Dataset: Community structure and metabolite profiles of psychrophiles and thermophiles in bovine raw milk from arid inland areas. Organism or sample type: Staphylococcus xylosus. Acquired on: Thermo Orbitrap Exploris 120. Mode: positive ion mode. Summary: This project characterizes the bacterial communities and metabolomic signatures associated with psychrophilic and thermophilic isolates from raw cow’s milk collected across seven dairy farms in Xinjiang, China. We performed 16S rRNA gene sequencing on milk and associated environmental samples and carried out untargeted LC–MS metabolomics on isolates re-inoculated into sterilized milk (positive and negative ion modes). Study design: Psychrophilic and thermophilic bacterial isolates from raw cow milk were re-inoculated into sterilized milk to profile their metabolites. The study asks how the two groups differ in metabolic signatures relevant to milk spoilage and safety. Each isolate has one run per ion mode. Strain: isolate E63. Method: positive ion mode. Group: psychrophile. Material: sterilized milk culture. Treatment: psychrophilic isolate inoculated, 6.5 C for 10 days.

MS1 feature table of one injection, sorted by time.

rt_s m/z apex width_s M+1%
1 172.0060 1.0e5 3 -
1 141.9517 9.0e4 2 -
1 182.9961 8.2e4 2 -
2 158.9726 2.0e5 4 -
2 101.0119 9.8e4 2 -
2 182.4968 5.7e4 2 -
2 289.9377 4.8e4 6 -
2 206.4534 4.9e4 2 -
2 105.5201 4.6e4 3 -
3 224.9660 5.4e4 5 -
3 101.0118 7.9e4 1 -
4 114.9643 1.7e5 3 -
4 102.0132 5.6e4 3 -
4 101.0119 1.3e5 1 -
5 112.5174 4.7e4 4 -
5 137.9645 8.6e4 8 -
6 332.9172 4.9e4 15 -
6 101.5089 4.0e5 6 -
6 112.5201 1.8e5 2 -
6 170.9885 5.1e4 2 -
7 125.9644 1.7e5 6 -
7 250.4581 4.5e4 5 -
7 292.4271 6.7e4 4 -
8 112.5199 2.3e5 1 -
8 101.0120 2.0e5 18 -
8 274.9021 8.6e4 22 -
8 174.9573 6.9e4 10 -
8 294.8636 4.9e4 5 -
8 102.0340 1.3e5 19 -
8 113.0169 3.8e5 16 -
8 160.9840 4.6e4 8 -
8 317.9006 1.1e5 19 -
8 131.5338 8.5e4 8 -
9 112.5200 2.1e5 2 -
9 163.9654 1.8e5 26 -
9 114.9669 8.5e4 2 -
9 265.8870 5.5e4 10 -
9 140.9918 4.8e4 5 -
9 111.0250 4.4e4 3 -
9 119.5281 2.1e5 16 -
9 188.9790 1.1e5 22 -
9 758.2231 4.8e4 3 -
10 217.9989 2.6e5 21 -
10 308.8881 1.4e5 20 -
10 147.9708 1.2e5 12 -
10 278.4108 6.0e4 10 -
10 124.9647 4.7e4 14 -
10 270.8872 1.0e5 22 -
10 148.9587 9.2e4 2 -
10 295.9193 5.6e4 7 -
10 124.9562 4.9e4 9 -
10 125.9725 4.8e4 9 -
10 112.9561 4.6e4 16 -
10 113.5186 4.5e4 11 -
10 306.8927 3.7e5 23 -
10 278.8977 3.2e5 20 -
10 133.9750 2.0e5 24 -
10 135.9704 9.7e4 21 -
10 154.4750 6.1e4 9 -
10 140.9758 4.7e4 11 -
10 142.9915 1.9e5 22 -
10 249.9138 1.7e5 13 -
10 303.8947 4.6e4 20 -
11 112.5201 2.7e5 5 -
11 184.0019 6.0e4 9 -
11 176.9534 4.3e4 14 -
11 292.3765 2.2e5 8 -
11 261.8953 1.7e5 22 -
11 299.8901 9.7e4 13 -
11 102.5087 1.5e5 15 -
11 246.3708 7.3e4 6 -
11 148.9711 6.1e4 5 -
11 250.9141 4.4e4 10 -
12 259.4024 1.4e5 11 -
12 201.9769 5.3e4 6 -
12 254.8928 4.7e4 13 -
12 280.8930 1.4e5 19 -
12 135.9924 7.2e4 24 -
12 570.7138 7.0e4 4 -
12 254.3785 6.5e4 7 -
12 250.3972 5.8e4 9 -
12 284.9115 3.7e5 19 -
12 197.9929 1.3e5 21 -
12 153.9595 6.6e4 16 -
12 102.0132 6.2e4 15 -
12 126.9557 4.4e4 6 -
12 140.9920 4.3e4 7 -
12 266.8841 1.7e5 11 -
12 119.9573 1.1e5 20 -
12 217.0037 8.1e4 23 -
12 291.3789 5.8e4 8 -
12 275.8997 5.7e4 17 -
12 217.4256 5.1e4 6 -
13 114.0167 9.7e4 10 -
13 282.8892 5.7e4 5 -
13 389.8154 4.7e4 15 -
13 208.4203 6.3e4 5 -
13 177.9723 5.3e4 4 -
13 283.3711 1.1e5 10 -
13 194.9828 1.0e5 22 -
